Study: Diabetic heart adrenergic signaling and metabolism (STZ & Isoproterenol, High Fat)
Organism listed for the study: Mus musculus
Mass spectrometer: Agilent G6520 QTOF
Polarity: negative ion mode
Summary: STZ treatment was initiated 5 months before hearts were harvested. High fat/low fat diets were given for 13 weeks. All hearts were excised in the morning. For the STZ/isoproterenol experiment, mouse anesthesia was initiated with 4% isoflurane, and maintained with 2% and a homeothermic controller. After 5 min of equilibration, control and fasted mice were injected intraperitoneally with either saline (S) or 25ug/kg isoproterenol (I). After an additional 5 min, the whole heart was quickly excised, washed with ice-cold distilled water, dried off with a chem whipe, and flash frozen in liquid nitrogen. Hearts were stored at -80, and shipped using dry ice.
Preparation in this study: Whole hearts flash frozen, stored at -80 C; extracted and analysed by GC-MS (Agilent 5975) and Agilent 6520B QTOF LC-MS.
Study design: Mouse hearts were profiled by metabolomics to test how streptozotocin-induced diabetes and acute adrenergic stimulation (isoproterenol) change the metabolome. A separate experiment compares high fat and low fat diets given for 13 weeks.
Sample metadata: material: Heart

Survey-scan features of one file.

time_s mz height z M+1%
1587 486.257 1.4e3 - -
1587 472.254 1.2e3 - -
1587 521.294 9.8e2 - -
1587 546.290 9.3e2 - -
1587 588.315 9.3e2 - -
1587 500.271 9.2e2 - -
1587 406.246 8.6e2 - -
1587 594.318 8.5e2 - -
1587 276.934 8.4e2 - -
1587 535.288 8.3e2 - -
1587 579.323 8.3e2 - -
1588 662.354 1.3e3 - -
1588 590.332 1.2e3 - -
1588 631.336 1.2e3 - -
1588 653.354 1.2e3 - -
1588 289.911 1.2e3 - -
1588 444.253 1.2e3 - -
1588 707.363 1.2e3 1 64
1588 622.334 9.9e2 - -
1588 528.265 9.6e2 - -
1588 549.286 9.2e2 - -
1588 576.300 9.1e2 - -
1588 563.314 7.4e2 - -
1589 446.272 1.7e3 - -
1589 665.347 1.7e3 - -
1589 689.365 1.4e3 1 61
1589 505.279 1.3e3 - -
1589 606.340 1.2e3 - -
1589 565.325 1.2e3 - -
1589 629.344 1.1e3 - -
1589 589.353 1.1e3 - -
1589 516.283 1.1e3 - -
1589 594.309 1.0e3 - -
1589 361.191 9.7e2 - -
1589 612.321 8.7e2 - -
1589 613.322 8.0e2 - -
1589 578.295 7.2e2 - -
1590 608.366 1.7e3 - -
1590 657.347 1.6e3 - -
1590 676.351 1.5e3 - -
